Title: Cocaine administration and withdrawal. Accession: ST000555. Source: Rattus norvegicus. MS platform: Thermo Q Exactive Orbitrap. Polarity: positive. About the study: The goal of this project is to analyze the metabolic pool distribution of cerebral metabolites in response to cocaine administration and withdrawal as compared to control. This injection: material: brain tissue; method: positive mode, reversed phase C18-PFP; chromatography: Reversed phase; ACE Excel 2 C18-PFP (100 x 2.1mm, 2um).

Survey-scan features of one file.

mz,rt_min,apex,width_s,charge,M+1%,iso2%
258.1,1.16,1.0e5,2,1,18,-
360.1,1.16,9.5e4,2,1,28,7
300.4,1.16,3.0e4,4,-,-,-
113.2,1.17,7.4e4,2,-,-,-
189.1,1.17,3.3e4,2,-,-,-
336.4,1.17,3.1e4,3,1,32,-
88.2,1.18,1.0e5,4,-,-,-
80.2,1.18,8.6e4,5,-,-,-
94.1,1.18,8.5e4,3,-,-,-
164.1,1.18,6.7e4,4,-,-,-
224.2,1.18,6.1e4,8,-,-,-
175.2,1.18,2.8e4,6,-,-,-
143.2,1.18,2.8e4,19,-,-,-
105.1,1.19,1.1e5,4,-,-,-
182.0,1.19,5.7e4,5,-,-,-
181.1,1.19,5.2e4,10,-,-,-
594.3,1.20,3.7e4,4,1,32,-
576.9,1.21,5.0e4,3,-,-,-
286.5,1.21,4.4e4,4,-,-,-
319.2,1.21,4.0e4,2,-,-,-
585.6,1.21,3.1e4,3,1,33,15
675.2,1.23,1.1e5,3,-,-,-
657.3,1.23,6.0e4,4,-,-,-
677.3,1.23,3.7e4,2,1,64,-
684.5,1.23,3.5e4,2,1,53,-
372.1,1.23,2.8e4,6,-,-,-
144.2,1.23,2.8e4,6,-,-,-
258.1,1.24,9.6e4,2,-,-,-
896.7,1.24,2.8e4,3,1,73,-
346.1,1.25,1.3e5,2,1,17,-
756.3,1.25,1.2e5,3,1,61,-
729.9,1.25,1.1e5,3,1,12,-
318.1,1.25,9.9e4,2,-,-,-
738.3,1.25,7.2e4,3,-,-,-
740.6,1.25,3.2e4,4,-,-,-
766.4,1.25,3.2e4,3,-,-,-
247.2,1.25,3.1e4,4,-,-,-
406.2,1.25,3.0e4,3,-,-,-
837.8,1.26,1.2e5,3,1,33,24
910.3,1.26,1.2e5,3,-,-,-
837.1,1.26,1.0e5,3,1,33,-
811.0,1.26,8.4e4,3,1,50,7
847.1,1.26,3.5e4,2,-,-,-
324.1,1.26,3.2e4,2,-,-,-
819.3,1.27,1.2e5,2,-,-,-
918.3,1.27,1.1e5,2,1,35,-
972.8,1.27,4.0e4,6,-,-,-
927.6,1.27,3.6e4,3,1,50,-
892.6,1.27,3.2e4,3,1,32,-
909.4,1.27,1.2e5,5,-,-,-
999.3,1.27,6.3e4,2,-,-,-
892.0,1.27,5.1e4,2,1,41,-
973.6,1.27,5.1e4,3,-,-,-
338.7,1.27,2.9e4,2,-,-,-
478.3,1.28,7.6e4,2,1,33,-
999.6,1.28,4.9e4,3,-,-,-
95.5,1.29,4.3e4,4,-,-,-
279.2,1.29,3.4e4,2,-,-,-
221.1,1.29,1.2e5,2,-,-,-
330.1,1.29,5.6e4,2,-,-,-
205.2,1.29,5.2e4,2,-,-,-
358.4,1.29,4.0e4,2,1,19,-
177.2,1.29,3.2e4,3,-,-,-
376.1,1.30,8.8e4,2,-,-,-
369.0,1.30,6.0e4,2,-,-,-
290.1,1.30,5.8e4,2,-,-,-
369.9,1.30,5.2e4,3,-,-,-
448.1,1.30,4.5e4,2,-,-,-
208.1,1.30,4.0e4,3,-,-,-
386.2,1.30,3.0e4,3,-,-,-
464.9,1.30,2.9e4,3,1,49,-
192.3,1.30,2.9e4,2,-,-,-
387.1,1.31,1.1e5,2,1,21,-
161.4,1.31,7.5e4,3,-,-,-
352.3,1.31,4.0e4,2,-,-,-
298.1,1.31,3.2e4,2,-,-,-
352.9,1.31,9.4e4,2,-,-,-
148.1,1.31,7.4e4,2,-,-,-
146.3,1.31,4.4e4,4,-,-,-
82.9,1.31,3.8e4,9,-,-,-
258.3,1.31,3.6e4,2,-,-,-
288.9,1.32,1.2e5,2,-,-,-
442.2,1.32,6.5e4,4,-,-,-
193.2,1.33,7.2e4,3,-,-,-
157.2,1.33,6.0e4,2,-,-,-
189.2,1.33,3.9e4,3,-,-,-
194.4,1.33,3.4e4,4,-,-,-
213.1,1.33,3.2e4,3,-,-,-
282.1,1.33,2.9e4,2,-,-,-
487.9,1.33,7.4e4,1,-,-,-
261.8,1.33,6.4e4,2,1,13,-
113.2,1.33,4.0e4,3,-,-,-
916.4,1.33,3.8e4,2,-,-,-
385.2,1.33,3.7e4,1,-,-,-
917.4,1.34,7.6e4,1,1,47,-
674.5,1.34,7.4e4,2,-,-,-
240.2,1.34,6.5e4,3,-,-,-
669.8,1.35,6.5e4,2,-,-,-
610.3,1.35,6.2e4,2,1,20,16
614.5,1.35,6.1e4,2,-,-,-
366.1,1.35,4.9e4,2,-,-,-
299.0,1.35,5.3e4,2,-,-,-
402.2,1.35,4.1e4,3,-,-,-
206.9,1.35,3.3e4,3,-,-,-
165.1,1.35,3.1e4,2,-,-,-
206.3,1.36,8.3e4,1,-,-,-
344.1,1.37,1.1e5,3,1,27,-
400.0,1.37,6.3e4,2,-,-,-
278.2,1.37,5.7e4,2,-,-,-
209.3,1.37,3.2e4,2,-,-,-
361.1,1.37,1.3e5,2,1,24,-
255.3,1.37,1.0e5,2,-,-,-
387.0,1.37,9.8e4,4,-,-,-
256.2,1.37,3.1e4,3,-,-,-
319.2,1.37,2.8e4,2,-,-,-
439.7,1.38,6.6e4,2,-,-,-
220.8,1.38,6.4e4,2,-,-,-
95.6,1.38,5.7e4,7,-,-,-
510.0,1.38,4.2e4,2,-,-,-
440.4,1.38,3.9e4,3,-,-,-
232.1,1.38,3.0e4,2,-,-,-
383.1,1.39,7.4e4,2,1,24,18
150.1,1.39,5.0e4,2,-,-,-
101.2,1.39,4.5e4,3,-,-,-
353.9,1.39,4.3e4,4,-,-,-
141.2,1.39,3.7e4,2,-,-,-
483.2,1.39,3.1e4,2,1,31,-
353.1,1.39,3.0e4,3,-,-,-
482.6,1.39,2.8e4,2,-,-,-
258.1,1.39,9.3e4,2,-,-,-
180.1,1.39,7.5e4,6,-,-,-
353.7,1.39,6.1e4,3,1,31,-
322.8,1.39,5.5e4,2,-,-,-
408.1,1.39,5.1e4,2,1,29,-
253.0,1.39,4.5e4,2,-,-,-
236.0,1.39,4.4e4,2,-,-,-
335.7,1.39,2.8e4,6,-,-,-
218.1,1.40,5.3e4,2,-,-,-
226.2,1.40,5.1e4,2,-,-,-
485.8,1.40,4.2e4,2,-,-,-
357.1,1.41,1.3e5,2,1,34,9
364.8,1.41,9.2e4,2,-,-,-
198.1,1.41,7.8e4,3,-,-,-
311.1,1.41,4.4e4,3,-,-,-
217.1,1.41,4.1e4,6,-,-,-
388.1,1.41,3.4e4,3,-,-,-
230.2,1.41,6.5e4,2,-,-,-
364.1,1.41,4.8e4,5,-,-,-
444.0,1.41,3.7e4,2,1,44,-
221.1,1.41,3.3e4,2,-,-,-
260.2,1.42,5.7e4,2,-,-,-
430.1,1.42,3.4e4,2,-,-,-
397.2,1.42,3.2e4,2,-,-,-
259.1,1.43,7.9e4,2,-,-,-
208.1,1.43,4.7e4,2,-,-,-
339.2,1.43,4.4e4,2,1,28,-
168.2,1.43,2.9e4,19,-,-,-
175.2,1.43,1.3e5,2,-,-,-
210.9,1.44,5.8e4,2,-,-,-
195.0,1.44,4.6e4,7,-,-,-
219.2,1.44,4.2e4,2,-,-,-
348.1,1.44,3.2e4,2,-,-,-
176.1,1.45,5.9e4,2,-,-,-
343.2,1.45,3.9e4,2,-,-,-
360.0,1.45,3.9e4,2,-,-,-
247.1,1.45,2.9e4,2,-,-,-
406.8,1.45,1.2e5,2,1,16,-
446.1,1.45,6.4e4,2,1,40,25
341.8,1.45,5.8e4,2,-,-,-
455.1,1.45,4.6e4,2,-,-,-
406.1,1.45,3.0e4,2,-,-,-
512.1,1.46,7.2e4,2,-,-,-
294.2,1.46,3.0e4,3,-,-,-
657.8,1.46,2.8e4,3,1,39,-
191.9,1.47,1.2e5,2,-,-,-
280.2,1.47,6.6e4,5,-,-,-
700.0,1.47,5.6e4,2,1,45,-
943.3,1.47,5.1e4,2,-,-,-
299.5,1.47,4.4e4,2,-,-,-
244.4,1.47,3.2e4,2,-,-,-
682.0,1.47,3.0e4,1,1,16,-
245.1,1.47,2.8e4,4,-,-,-
276.0,1.47,1.2e5,2,1,26,-
333.7,1.47,6.6e4,2,-,-,-
346.1,1.47,3.5e4,5,-,-,-
237.2,1.47,3.4e4,2,-,-,-
288.3,1.47,3.4e4,2,-,-,-
172.4,1.47,3.1e4,2,-,-,-
235.2,1.48,3.2e4,2,-,-,-
204.2,1.48,3.0e4,8,-,-,-
293.5,1.49,3.5e4,3,-,-,-
593.1,1.49,2.9e4,2,-,-,-
566.8,1.49,9.7e4,1,-,-,-
152.2,1.49,4.4e4,2,-,-,-
440.3,1.49,2.9e4,2,-,-,-
176.2,1.50,7.8e4,2,-,-,-
820.6,1.50,6.3e4,2,1,13,-
431.1,1.51,8.7e4,2,1,25,-
966.6,1.51,7.1e4,2,-,-,-
805.6,1.51,3.9e4,1,1,47,-
328.9,1.51,3.8e4,2,1,32,-
279.0,1.51,3.0e4,3,-,-,-
430.5,1.51,2.8e4,3,-,-,-
98.0,1.51,2.8e4,3,-,-,-
564.7,1.51,1.1e5,1,1,24,-
138.2,1.51,6.2e4,2,-,-,-
669.6,1.51,3.3e4,3,-,-,-
355.6,1.51,2.8e4,3,-,-,-
194.8,1.52,9.4e4,4,-,-,-
296.9,1.53,7.0e4,2,-,-,-
86.3,1.53,1.1e5,2,-,-,-
191.9,1.53,1.0e5,3,1,22,-
375.2,1.53,9.4e4,2,1,19,-
438.2,1.53,4.4e4,2,-,-,-
262.1,1.54,8.0e4,3,-,-,-
257.2,1.54,6.9e4,1,-,-,-
255.5,1.54,6.7e4,3,-,-,-
510.1,1.54,4.2e4,2,-,-,-
404.2,1.54,3.9e4,2,-,-,-
397.1,1.54,3.2e4,3,-,-,-
383.0,1.54,3.1e4,1,-,-,-
205.1,1.55,3.8e4,19,-,-,-
248.9,1.55,3.6e4,2,-,-,-
405.4,1.55,6.7e4,2,1,17,-
95.5,1.56,6.4e4,4,-,-,-
379.3,1.56,4.6e4,2,-,-,-
146.2,1.56,4.5e4,5,-,-,-
540.2,1.56,3.7e4,2,-,-,-
467.5,1.57,6.5e4,2,1,34,-
316.6,1.57,5.1e4,2,-,-,-
281.2,1.57,4.8e4,2,1,25,24
241.2,1.57,4.3e4,3,-,-,-
253.0,1.57,1.0e5,2,1,21,-
340.2,1.57,5.9e4,2,1,30,-
140.2,1.57,5.3e4,2,-,-,-
252.2,1.57,3.4e4,2,-,-,-
317.1,1.57,3.0e4,2,-,-,-
271.2,1.58,7.3e4,2,1,23,-
284.0,1.58,3.2e4,2,-,-,-
237.2,1.59,4.8e4,2,-,-,-
212.1,1.59,9.4e4,2,-,-,-
194.2,1.59,5.6e4,4,-,-,-
485.4,1.59,4.4e4,3,1,51,-
190.2,1.60,4.9e4,2,-,-,-
243.2,1.60,4.6e4,2,-,-,-
189.1,1.60,4.4e4,2,-,-,-
485.5,1.60,3.9e4,3,-,-,-
586.6,1.60,2.8e4,3,-,-,-
226.2,1.61,5.2e4,2,-,-,-
488.8,1.61,4.1e4,2,1,42,-
162.1,1.61,4.0e4,11,-,-,-
170.1,1.61,3.7e4,19,-,-,-
188.0,1.61,3.6e4,2,-,-,-
92.5,1.61,3.1e4,4,-,-,-
169.1,1.62,1.0e5,20,-,-,-
216.2,1.62,3.8e4,2,-,-,-
221.1,1.63,3.9e4,2,-,-,-
393.1,1.63,1.1e5,2,1,19,11
346.1,1.63,9.9e4,2,1,37,-
327.2,1.63,2.9e4,2,-,-,-
455.3,1.64,4.7e4,2,-,-,-
427.2,1.64,4.5e4,2,-,-,-
259.1,1.64,3.0e4,2,-,-,-
182.1,1.64,2.9e4,19,-,-,-
210.1,1.65,1.1e5,2,-,-,-
145.2,1.65,9.3e4,20,-,-,-
227.9,1.65,8.1e4,2,-,-,-
339.1,1.65,5.5e4,2,-,-,-
253.2,1.65,5.1e4,2,-,-,-
227.1,1.65,4.6e4,2,-,-,-
186.1,1.65,9.0e4,11,-,-,-
234.1,1.65,4.2e4,3,-,-,-
95.2,1.65,3.6e4,8,-,-,-
342.1,1.65,3.4e4,2,-,-,-
96.0,1.66,1.2e5,3,-,-,-
168.2,1.66,8.5e4,2,-,-,-
214.3,1.66,4.6e4,2,-,-,-
257.1,1.66,3.2e4,2,-,-,-
213.0,1.67,3.3e4,19,-,-,-
302.2,1.68,4.4e4,2,-,-,-
157.2,1.68,2.8e4,12,-,-,-
479.5,1.68,6.3e4,2,1,15,-
360.1,1.68,2.9e4,3,1,22,-
319.3,1.68,2.8e4,5,-,-,-
179.2,1.69,1.1e5,2,-,-,-
481.9,1.69,6.3e4,2,1,14,-
315.2,1.69,5.0e4,2,-,-,-
361.6,1.69,4.8e4,2,-,-,-
293.1,1.70,4.9e4,2,-,-,-
226.1,1.70,4.1e4,2,-,-,-
224.1,1.70,3.3e4,12,-,-,-
339.0,1.70,7.6e4,2,-,-,-
95.7,1.71,1.1e5,3,-,-,-
563.9,1.71,7.2e4,2,1,13,10
217.1,1.72,7.7e4,3,-,-,-
366.1,1.73,9.0e4,2,1,21,-
100.2,1.73,6.5e4,2,-,-,-
413.2,1.73,6.4e4,2,1,37,25
150.1,1.73,7.7e4,2,-,-,-
165.0,1.73,2.9e4,18,-,-,-
243.3,1.74,1.4e5,2,1,21,-
133.1,1.74,1.3e5,2,-,-,-
298.1,1.74,1.2e5,2,1,14,-
417.8,1.74,5.1e4,1,-,-,-
279.1,1.74,5.1e4,3,-,-,-
411.2,1.74,4.2e4,4,-,-,-
485.3,1.74,4.2e4,2,1,36,-
192.2,1.74,2.8e4,3,-,-,-
269.1,1.75,5.6e4,2,-,-,-
223.2,1.76,6.4e4,3,-,-,-
259.2,1.76,3.0e4,2,-,-,-
520.0,1.76,2.9e4,2,1,28,-
292.2,1.76,2.9e4,3,-,-,-
283.0,1.77,7.5e4,2,1,20,-
301.0,1.77,7.5e4,2,-,-,-
265.9,1.77,3.5e4,2,-,-,-
216.1,1.78,6.5e4,2,-,-,-
305.5,1.78,2.8e4,3,-,-,-
204.1,1.78,5.4e4,2,-,-,-
220.1,1.79,7.1e4,3,-,-,-
201.1,1.79,6.4e4,2,-,-,-
250.2,1.79,5.7e4,3,-,-,-
184.1,1.79,5.1e4,3,-,-,-
228.1,1.79,3.3e4,2,-,-,-
290.1,1.81,9.0e4,2,1,17,-
177.0,1.81,2.9e4,6,-,-,-
222.1,1.81,4.6e4,3,-,-,-
333.1,1.81,4.1e4,2,-,-,-
458.1,1.81,3.7e4,4,1,23,-
80.3,1.81,3.5e4,19,-,-,-
332.2,1.82,4.5e4,2,-,-,-
354.1,1.82,3.7e4,3,1,23,-
257.1,1.83,1.0e5,2,-,-,-
385.0,1.83,9.5e4,2,1,16,11
185.2,1.83,6.1e4,6,-,-,-
161.1,1.84,4.1e4,6,-,-,-
239.1,1.85,8.4e4,2,1,17,-
532.2,1.85,4.8e4,2,-,-,-
218.1,1.85,4.1e4,3,-,-,-
234.0,1.86,7.7e4,2,-,-,-
345.4,1.86,7.7e4,2,-,-,-
287.1,1.86,4.0e4,2,-,-,-
341.8,1.86,3.5e4,2,-,-,-
128.3,1.87,6.3e4,2,-,-,-
151.3,1.87,6.1e4,2,-,-,-
144.2,1.87,4.9e4,2,-,-,-
171.2,1.87,4.4e4,2,-,-,-
243.3,1.87,1.0e5,2,-,-,-
338.1,1.87,3.9e4,2,-,-,-
259.1,1.87,2.8e4,2,-,-,-
338.9,1.88,1.0e5,1,1,34,20
264.0,1.88,5.3e4,2,-,-,-
302.2,1.88,3.2e4,2,-,-,-
83.0,1.88,2.9e4,3,-,-,-
120.2,1.89,1.3e5,2,-,-,-
226.0,1.89,8.0e4,2,-,-,-
100.2,1.89,5.7e4,4,-,-,-
265.0,1.89,5.1e4,2,-,-,-
412.0,1.89,3.2e4,1,-,-,-
277.1,1.90,1.3e5,2,1,18,29
441.3,1.90,1.2e5,1,-,-,-
225.2,1.90,1.0e5,2,-,-,-
441.9,1.90,9.8e4,2,1,35,-
311.2,1.90,1.0e5,2,1,20,-
95.6,1.90,6.8e4,6,-,-,-
246.1,1.90,6.5e4,3,-,-,-
362.1,1.90,5.9e4,2,-,-,-
526.0,1.90,4.7e4,2,1,54,-
221.1,1.91,7.0e4,3,-,-,-
361.2,1.91,5.3e4,4,-,-,-
682.0,1.91,3.5e4,4,1,45,-
370.0,1.91,3.4e4,2,-,-,-
245.1,1.91,3.0e4,2,-,-,-
383.9,1.91,2.8e4,1,-,-,-
203.1,1.92,6.3e4,3,-,-,-
525.1,1.92,3.4e4,3,-,-,-
269.1,1.92,2.8e4,2,-,-,-
628.7,1.92,4.8e4,2,-,-,-
478.8,1.93,8.4e4,2,-,-,-
436.1,1.93,6.1e4,2,1,13,-
455.5,1.93,4.5e4,2,-,-,-
404.1,1.93,3.2e4,3,-,-,-
653.5,1.93,2.9e4,2,1,40,-
418.1,1.94,1.1e5,2,1,22,-
315.1,1.94,5.8e4,3,1,22,18
257.1,1.95,1.1e5,2,-,-,-
428.6,1.95,8.2e4,2,-,-,-
384.9,1.95,7.5e4,2,1,24,-
551.0,1.95,4.8e4,2,1,42,-
429.3,1.95,4.3e4,2,1,41,-
352.1,1.95,8.7e4,6,-,-,-
293.4,1.95,3.3e4,2,-,-,-
210.1,1.96,1.1e5,2,1,26,-
389.1,1.96,9.0e4,2,1,30,-
347.9,1.96,4.2e4,5,1,23,-
227.0,1.97,8.0e4,2,-,-,-
528.6,1.97,6.4e4,1,1,28,9
513.9,1.97,4.5e4,2,1,26,-
503.9,1.97,4.2e4,3,1,31,-
209.2,1.97,4.1e4,13,-,-,-
